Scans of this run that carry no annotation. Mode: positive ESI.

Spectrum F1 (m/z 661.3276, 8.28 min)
541.4087:100 542.4059:42 365.1329:38 239.0871:31 266.1029:21 142.9384:18 313.2750:16 317.2396:16 366.1365:16 537.3625:16

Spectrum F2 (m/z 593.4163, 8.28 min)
515.3876:100 584.9259:82 511.4401:57 585.9276:41 591.4229:41 365.1373:39 562.9119:39 585.4230:39 273.1541:38 510.4344:37

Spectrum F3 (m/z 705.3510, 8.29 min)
365.1345:100 585.4293:28 366.1404:17 586.4365:14 243.1152:8 163.0734:7 361.2593:7 605.4407:6 195.0629:6 283.1132:6

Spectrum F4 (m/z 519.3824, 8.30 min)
510.8896:100 511.3932:57 513.8701:35 173.1520:32 511.8927:28 115.1117:28 327.7631:20 512.4008:18 483.3821:18 298.7333:16

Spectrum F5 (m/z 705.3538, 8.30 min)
365.1351:100 585.4335:64 586.4369:41 366.1383:22 603.4480:10 343.1544:10 587.4386:10 283.1131:9 605.4468:9 163.0697:8

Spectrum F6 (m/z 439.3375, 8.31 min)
149.0916:100 163.0744:73 133.0968:57 147.1137:53 163.1107:53 109.1009:44 301.2122:41 105.0688:40 121.0995:39 137.1292:39

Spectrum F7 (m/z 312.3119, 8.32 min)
149.0594:100 275.2851:53 295.1924:34 128.9611:30 298.1786:30 141.9784:29 181.1142:29 111.0847:28 115.0740:28 121.1034:28

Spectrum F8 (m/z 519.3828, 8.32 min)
510.8892:100 511.3925:65 513.3646:47 117.0899:28 173.1512:26 231.1923:25 269.7126:24 511.8949:24 115.1114:21 514.3665:18

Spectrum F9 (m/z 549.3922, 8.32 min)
540.9016:100 541.4061:53 511.3932:28 227.1252:24 543.3912:23 133.0827:22 541.9098:22 341.3532:21 228.1290:18 546.3785:18

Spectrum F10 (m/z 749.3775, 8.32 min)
629.4606:100 630.4618:68 173.1549:41 648.4805:36 298.7401:30 115.1129:27 283.1102:27 265.0988:26 365.1301:25 747.5109:23

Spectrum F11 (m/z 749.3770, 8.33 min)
629.4572:100 173.1513:43 630.4633:30 231.1922:29 239.0848:27 175.1299:26 327.7660:26 269.7168:24 115.1110:22 233.1729:22

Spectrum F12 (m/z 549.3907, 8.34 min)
227.1268:100 512.4013:86 511.3907:52 543.3840:52 133.0855:49 269.1859:49 541.4001:49 540.9028:45 263.1574:41 529.4197:38

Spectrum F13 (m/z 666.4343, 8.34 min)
365.1316:100 663.4677:91 627.4780:60 664.5544:60 351.2015:56 481.3896:56 599.4242:56 279.1735:53 295.2950:51 239.1478:45

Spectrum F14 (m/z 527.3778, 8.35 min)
518.8860:100 519.3865:95 493.3825:39 365.1367:37 209.1163:28 133.0812:27 519.8897:25 510.3643:22 227.1255:22 524.4087:21

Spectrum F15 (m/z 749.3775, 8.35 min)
629.4559:100 747.5611:66 630.4593:63 289.2337:58 648.4683:48 328.2575:42 233.1761:35 337.1072:30 117.0904:28 115.1095:27

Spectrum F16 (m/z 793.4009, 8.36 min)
673.4822:100 692.4943:66 674.4901:62 337.1000:57 691.4902:49 693.4969:41 365.1292:40 309.2726:36 675.5001:36 396.2415:26

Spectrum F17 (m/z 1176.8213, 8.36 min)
599.4256:100 600.4321:26 397.3853:11 601.4265:9 147.1166:9 599.5258:6 602.4844:6 438.1985:5 599.6427:5 594.4665:5

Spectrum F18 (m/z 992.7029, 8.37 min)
601.4308:100 177.1071:71 259.0439:68 266.1704:66 507.3579:66 814.6651:66 116.0614:63 413.3206:63 483.3723:63 989.7484:63

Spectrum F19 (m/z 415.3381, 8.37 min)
106.0716:100 413.2964:79 413.2681:77 199.1448:72 91.0559:64 105.0693:60 289.2415:55 186.1359:53 131.0807:51 146.1051:51

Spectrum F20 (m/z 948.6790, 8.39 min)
931.6902:100 933.7245:54 177.1019:48 932.7061:47 605.3916:46 337.1055:44 365.1365:44 133.0835:34 307.1749:33 533.3701:33

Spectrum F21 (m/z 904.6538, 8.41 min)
901.6245:100 887.6681:87 109.0993:62 563.4011:51 618.3994:51 270.2207:49 412.3591:49 365.1306:47 477.3150:47 120.9853:45

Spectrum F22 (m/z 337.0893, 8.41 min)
303.3070:100 321.3178:89 151.0815:62 125.1247:57 114.1396:51 184.1678:51 264.8875:49 335.3519:49 135.1152:47 112.0801:45

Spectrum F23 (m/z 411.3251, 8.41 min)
181.8400:100 215.1021:100 99.0438:96 251.2351:96 119.0815:92 393.3373:92 394.3578:87 111.1182:79 155.1777:79 185.1119:79

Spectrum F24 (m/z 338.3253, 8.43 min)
321.3134:100 149.1297:67 303.3034:62 322.3147:61 135.1158:55 268.2566:43 153.1239:41 170.1560:39 123.1137:38 304.3046:37

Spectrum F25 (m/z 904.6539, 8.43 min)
887.6519:100 901.6698:62 493.3049:60 189.1314:55 379.2322:55 902.5856:55 391.1839:53 605.4008:53 161.0977:51 177.1202:49

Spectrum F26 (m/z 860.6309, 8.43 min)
843.6371:100 477.3613:51 489.3470:51 844.6565:48 857.5689:48 227.1971:47 858.6343:44 547.3841:42 135.0781:36 247.9745:36

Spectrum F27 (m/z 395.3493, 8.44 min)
393.2943:100 133.0991:67 159.1162:66 145.0999:62 275.2703:44 255.2059:42 213.1608:39 131.0847:34 135.1137:30 119.0850:30

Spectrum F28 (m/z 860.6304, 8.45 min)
489.3527:100 843.6389:46 490.3596:39 579.4839:31 858.6551:31 265.1625:28 844.6335:28 603.3555:26 107.0865:20 341.3419:20

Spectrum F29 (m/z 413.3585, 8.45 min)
395.3648:100 159.1140:35 411.3587:30 396.3696:28 301.1382:24 157.0975:17 255.2089:16 173.1306:15 119.0834:14 131.0859:13

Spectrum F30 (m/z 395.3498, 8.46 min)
393.2953:100 145.1005:80 159.1154:71 133.0998:61 147.1147:50 213.1615:50 255.2090:34 241.1935:34 149.0226:30 117.0682:24

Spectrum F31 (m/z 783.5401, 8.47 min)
393.2957:100 413.2629:63 394.2983:36 414.2720:12 372.3036:7 395.3077:6 146.1041:5 415.2678:5 337.0963:4 199.1339:4

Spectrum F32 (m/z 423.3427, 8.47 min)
327.2640:100 217.1921:55 161.1315:34 271.2456:26 219.1709:25 339.2682:24 285.2211:21 187.1428:21 201.1647:21 313.2474:19

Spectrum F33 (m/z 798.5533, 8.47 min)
413.2641:100 391.2821:77 149.0214:62 392.2872:16 279.1544:13 337.0955:12 150.0222:11 261.1468:8 159.1208:7 409.2720:7

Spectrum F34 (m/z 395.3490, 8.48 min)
145.1005:100 159.1160:92 133.0994:84 393.2974:66 147.1145:56 173.1291:55 241.1924:55 105.0701:54 119.0857:48 255.2091:44

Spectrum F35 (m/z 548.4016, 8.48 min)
539.9125:100 540.4141:60 542.3917:39 173.1512:30 115.1111:26 540.9183:22 542.8925:21 541.4170:18 233.1694:17 231.1934:16

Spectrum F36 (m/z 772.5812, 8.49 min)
755.5866:100 756.5953:40 365.1347:34 381.1134:33 431.3094:33 337.1029:30 341.3438:27 133.0845:26 757.6027:26 309.1884:24

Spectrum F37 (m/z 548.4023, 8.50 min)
539.9105:100 540.4124:60 540.9166:21 542.3854:20 173.1514:18 115.1105:18 269.7179:16 231.1944:12 542.8902:12 337.1042:11

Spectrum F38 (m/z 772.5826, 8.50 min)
365.1361:100 755.5858:88 770.5773:79 337.0991:67 431.3010:60 756.5847:60 184.0710:58 757.6044:56 439.1309:53 362.2669:46

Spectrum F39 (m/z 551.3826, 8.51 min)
548.9278:100 539.9109:92 540.4114:86 549.4243:72 542.3881:67 548.4233:67 540.9097:64 173.1526:57 542.8911:53 117.0884:38

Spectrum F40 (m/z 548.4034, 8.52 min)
539.9103:100 540.4120:62 173.1510:29 540.9133:21 542.3835:17 542.8922:14 298.7381:13 269.7159:11 115.1084:10 233.1719:9

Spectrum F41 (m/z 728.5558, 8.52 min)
711.5565:100 453.2381:72 337.1041:69 249.1054:43 133.0855:41 712.5577:37 483.3717:35 365.1316:34 521.3728:34 221.1369:28

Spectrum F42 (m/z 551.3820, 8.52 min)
548.9272:100 548.4252:98 540.4105:67 173.1510:63 539.9082:59 540.9149:51 542.3891:46 549.4260:41 542.8911:37 231.1922:34

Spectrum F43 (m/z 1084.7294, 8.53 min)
1080.8193:100 1079.8147:78 1081.8265:69 337.0989:32 1082.8215:25 365.1287:24 589.3795:23 232.2039:18 121.0966:18 228.9555:16

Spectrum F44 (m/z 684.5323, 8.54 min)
667.5353:100 668.5333:31 133.0846:11 415.2468:10 177.1112:10 367.1391:10 265.1667:9 669.5472:9 385.3629:9 341.3416:8

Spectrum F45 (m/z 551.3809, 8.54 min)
548.9280:100 548.4300:83 539.9103:59 540.4097:57 173.1516:48 231.1934:35 117.0900:32 542.8891:32 540.9108:32 115.1101:27

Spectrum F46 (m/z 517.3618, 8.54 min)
177.0875:100 261.1458:51 515.3682:49 313.2884:41 293.1738:40 438.3028:40 241.1535:37 308.1514:37 97.1006:35 221.1538:33

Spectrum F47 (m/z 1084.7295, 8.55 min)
1080.8291:100 1079.8221:67 589.4003:50 1081.8302:38 522.4392:26 1082.7095:25 293.2078:24 153.0921:23 339.1089:23 589.4214:22

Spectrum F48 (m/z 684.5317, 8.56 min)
667.5255:100 668.5425:43 681.4852:31 669.5323:29 367.1411:28 385.3716:28 227.1236:26 221.1362:25 261.1057:25 365.1348:25

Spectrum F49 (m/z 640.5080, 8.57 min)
623.5082:100 624.5087:64 371.2241:24 221.1373:23 133.0826:18 385.3658:15 605.4736:15 265.1600:15 327.1995:15 177.1117:14

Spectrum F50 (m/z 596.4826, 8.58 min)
579.4810:100 580.4863:30 327.1981:26 221.1322:13 177.1089:12 385.3641:12 341.3358:11 594.5125:11 133.0850:10 581.4907:10

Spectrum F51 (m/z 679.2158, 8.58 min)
365.1335:100 337.1021:47 366.1356:20 284.2627:12 338.1078:10 677.4661:7 125.1003:6 233.1839:6 283.2602:6 676.6064:5

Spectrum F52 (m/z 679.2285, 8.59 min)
365.1331:100 337.1036:50 366.1367:31 338.1052:11 283.2616:9 367.1342:9 261.1041:6 676.5924:5 677.4540:5 677.6108:4

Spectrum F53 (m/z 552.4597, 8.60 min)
535.4547:100 536.4573:53 283.1745:26 537.4672:17 341.3423:14 195.1161:11 221.1337:10 337.1030:10 385.3734:10 133.0863:9

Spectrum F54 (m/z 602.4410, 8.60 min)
365.1331:100 313.2682:36 366.1356:35 133.1053:31 582.4895:29 177.0888:27 275.1456:25 291.2130:25 123.0828:24 159.1132:23

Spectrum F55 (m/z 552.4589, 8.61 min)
535.4553:100 536.4583:35 283.1722:19 133.0848:12 341.3394:11 177.1101:10 537.4583:7 385.3666:5 265.1606:5 221.1368:5

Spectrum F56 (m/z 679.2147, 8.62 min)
365.1350:100 337.1032:59 366.1363:28 283.2644:8 338.1046:8 676.6070:7 677.4623:7 284.2639:7 455.3705:6 189.1318:5

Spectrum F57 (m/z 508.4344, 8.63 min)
491.4282:100 492.4309:48 239.1462:19 133.0852:14 177.1109:8 341.3404:8 493.4344:7 240.1488:5 221.1374:5 385.3620:4

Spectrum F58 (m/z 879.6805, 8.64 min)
451.3543:100 452.3557:45 469.3633:36 365.1379:18 429.3757:16 533.3737:16 470.3698:15 430.3806:14 454.3850:14 539.3824:9

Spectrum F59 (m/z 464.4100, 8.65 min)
447.4011:100 448.4054:39 195.1211:29 177.1097:9 449.4057:8 341.3396:6 133.0839:5 313.3098:4 256.2741:4

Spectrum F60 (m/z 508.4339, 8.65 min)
491.4284:100 492.4309:33 239.1467:23 133.0868:14 177.1084:13 221.1392:10 506.3911:8 99.0459:5 131.1082:5 135.0737:5

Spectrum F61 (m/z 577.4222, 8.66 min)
568.9315:100 569.4326:66 337.1031:44 261.1097:27 569.9352:27 115.1117:26 233.1739:25 366.1363:22 571.4169:20 173.1517:18

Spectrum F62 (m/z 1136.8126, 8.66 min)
115.1082:100 117.0889:95 365.1329:95 517.3895:89 258.1202:73 281.2604:73 345.8422:73 173.1536:68 334.1701:65 685.4946:65

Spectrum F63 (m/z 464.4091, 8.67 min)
447.4021:100 448.4068:21 195.1203:16 449.4075:6 133.0806:5 313.3108:5 341.3370:5 403.3691:5 177.1129:5 450.4022:5

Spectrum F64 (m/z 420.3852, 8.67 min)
403.3764:100 151.0947:85 404.3793:28 133.0871:21 253.2890:17 405.3865:10 337.1016:7 365.1316:7 261.1155:6 418.2996:6

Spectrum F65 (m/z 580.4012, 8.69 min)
577.9473:100 577.4457:100 569.4333:84 578.4497:67 568.9305:65 571.4114:41 115.1101:35 571.9128:30 173.1513:28 569.9333:26

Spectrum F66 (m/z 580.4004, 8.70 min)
577.9471:100 577.4455:72 568.9317:55 578.4473:48 569.4338:40 173.1523:30 571.9112:18 569.9346:18 571.4052:18 117.0888:15

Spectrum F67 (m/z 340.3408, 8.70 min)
338.1058:100 105.0318:78 163.0736:61 107.9679:23 217.0808:21 279.0439:19 303.2397:19 295.1856:18

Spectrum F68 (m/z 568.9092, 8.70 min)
173.1517:100 117.0907:51 269.7186:38 298.7365:32 115.1094:30 327.7596:29 233.1705:24 357.2896:24 272.2104:22 214.1497:19

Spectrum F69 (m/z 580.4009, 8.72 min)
577.9474:100 577.4461:86 569.4330:58 578.4514:48 173.1520:36 568.9324:36 571.4105:33 571.9089:23 569.9358:21 115.1102:16

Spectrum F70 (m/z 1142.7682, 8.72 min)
1138.8660:100 1139.8718:63 1137.8719:60 289.2282:26 1138.7753:21 659.4965:20 772.5400:18 391.2435:17 328.3226:17 163.0646:15

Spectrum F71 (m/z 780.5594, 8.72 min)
365.1328:100 115.1097:26 337.1006:20 175.1311:16 778.6768:16 255.2249:15 256.2319:14 227.1228:14 366.1343:14 117.0953:12

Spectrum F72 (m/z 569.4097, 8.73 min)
173.1514:100 115.1097:42 298.7351:39 231.1962:33 233.1719:31 269.7169:25 289.2325:25 243.1756:24 214.1499:23 270.2175:21

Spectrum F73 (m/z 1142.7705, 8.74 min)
1138.8628:100 1137.8599:48 1139.8640:32 173.1542:26 1140.7979:26 267.1479:18 1140.8641:17 327.1170:17 375.3249:17 1137.7762:17

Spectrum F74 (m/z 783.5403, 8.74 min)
365.1343:100 781.0942:57 780.5955:40 781.5955:23 366.1377:18 173.1505:10 772.0652:8 337.1031:8 260.2408:5 367.1312:5

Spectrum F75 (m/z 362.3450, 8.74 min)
163.0737:100 105.0317:52 164.0784:21 243.1021:10 106.0367:8 135.0992:8 165.0791:8 345.3296:7 233.2296:5 118.0944:4

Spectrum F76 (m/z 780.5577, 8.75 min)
365.1328:100 337.1038:19 366.1382:17 778.6722:14 255.2327:11 173.1517:10 115.1110:9 117.0886:8 163.0714:8 360.1763:7

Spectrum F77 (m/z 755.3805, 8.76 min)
337.1022:100 338.1067:29 365.1317:18 366.1427:8 109.0636:8 752.6227:7 745.5478:6 137.0937:6 338.2053:6 278.1812:6

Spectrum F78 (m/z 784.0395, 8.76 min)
365.1335:100 781.0953:37 366.1358:24 780.5972:23 781.5930:22 782.0961:9 115.1109:5 367.1379:5 337.0994:5 173.1508:4

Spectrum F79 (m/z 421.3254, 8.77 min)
217.1558:100 149.0216:51 218.1602:46 173.1342:36 365.1295:35 337.0995:33 159.1142:24 133.0985:24 175.1457:23 133.0824:18

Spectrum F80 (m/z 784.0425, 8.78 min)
365.1342:100 781.0944:42 366.1358:30 780.5905:26 781.6004:19 782.0964:10 115.1101:8 173.1511:7 337.1040:6

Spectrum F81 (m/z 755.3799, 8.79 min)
337.1027:100 338.1071:24 365.1343:14 339.1031:8 463.3052:5 339.2063:4 340.1205:4

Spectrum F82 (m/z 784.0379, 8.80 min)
365.1346:100 780.5948:38 366.1370:37 781.0923:37 781.5928:29 782.0939:16 337.1054:12 173.1509:12 115.1094:6 233.1740:5

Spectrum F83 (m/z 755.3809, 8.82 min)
337.1029:100 338.1048:19 339.1040:12 365.1310:8 366.1447:5 105.0299:4

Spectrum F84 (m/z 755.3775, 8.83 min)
337.1015:100 338.1053:21 365.1345:16 339.1136:6 619.4730:5 752.5858:4

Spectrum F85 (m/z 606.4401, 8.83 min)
365.1350:100 598.4540:58 597.9531:34 366.1335:32 261.1071:29 267.1579:28 262.1129:23 604.5452:21 367.1471:20 604.4507:19

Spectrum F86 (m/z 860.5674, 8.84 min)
441.2930:100 442.2987:28 337.1024:21 117.0897:17 173.1554:16 857.6456:14 858.6754:14 420.3144:13 365.1337:13 187.1328:11

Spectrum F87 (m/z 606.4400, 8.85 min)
597.9550:100 365.1365:49 598.4554:41 366.1383:27 115.1095:22 173.1513:21 600.4340:21 267.1570:21 603.4845:17 600.9450:15

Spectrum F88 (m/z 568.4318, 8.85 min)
295.1889:100 277.1784:54 195.0996:35 125.0949:28 296.1879:28 139.1110:20 111.0826:20 549.4080:19 133.0960:17 261.1827:17

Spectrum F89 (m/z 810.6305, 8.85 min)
145.1204:100 289.2344:50 365.1346:24 146.1236:24 361.2920:23 283.2610:22 793.6340:20 217.1775:18 337.1033:16 808.6719:15

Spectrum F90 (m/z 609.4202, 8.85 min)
606.9634:100 606.4676:94 423.3585:64 607.4670:63 173.1518:28 598.4498:28 365.1382:25 117.0896:23 597.9512:21 600.4359:21

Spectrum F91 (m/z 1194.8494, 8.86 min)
119.0816:100 911.5695:90 283.2710:83 583.3867:83 117.0939:77 231.1969:77 325.3069:77 287.2366:73 317.1693:73 393.7208:73

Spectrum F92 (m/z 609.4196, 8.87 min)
606.4677:100 606.9664:82 423.3593:81 607.4710:55 597.9521:37 424.3627:32 598.4539:30 115.1095:17 600.4302:15 598.9570:15

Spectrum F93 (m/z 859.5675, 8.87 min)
441.2944:100 442.2964:25 420.3078:11 857.6609:11 337.0988:9 443.2984:9 419.3039:9 857.1682:9 231.1934:7 365.1403:7

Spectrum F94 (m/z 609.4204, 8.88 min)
606.4672:100 606.9677:86 607.4705:46 597.9526:29 598.4536:24 173.1523:19 598.9509:17 423.3608:16 231.1935:12 269.7158:10

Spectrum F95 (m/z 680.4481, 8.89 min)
365.1336:100 337.1019:51 663.4523:44 664.4560:44 327.0770:35 439.2023:24 366.1376:20 383.1389:17 338.1034:15 261.1093:13

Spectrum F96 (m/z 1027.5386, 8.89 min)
365.1340:100 366.1370:25 685.4359:11 686.4320:7 495.2644:7 664.4536:4

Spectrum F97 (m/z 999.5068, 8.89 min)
337.1027:100 338.1056:21 685.4356:14 686.4434:5 339.1087:4

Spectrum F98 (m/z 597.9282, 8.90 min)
173.1510:100 269.7176:36 231.1944:28 115.1109:27 270.2225:24 291.2121:22 317.1699:22 298.7377:22 117.0890:18 233.1723:16

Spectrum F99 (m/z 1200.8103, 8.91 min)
1196.9102:100 1195.9110:76 1197.9131:32 1198.9230:24 173.1497:24 685.4388:23 607.4136:22 538.4474:16 592.4639:14 520.5095:13

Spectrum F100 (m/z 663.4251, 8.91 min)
607.3882:100 439.2006:99 383.1385:93 327.0762:86 365.1290:72 328.0828:52 384.1428:40 440.2020:35 551.3249:32 661.4819:30

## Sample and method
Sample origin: Homo sapiens
Mass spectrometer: maXis
Material: skin swab
Dataset: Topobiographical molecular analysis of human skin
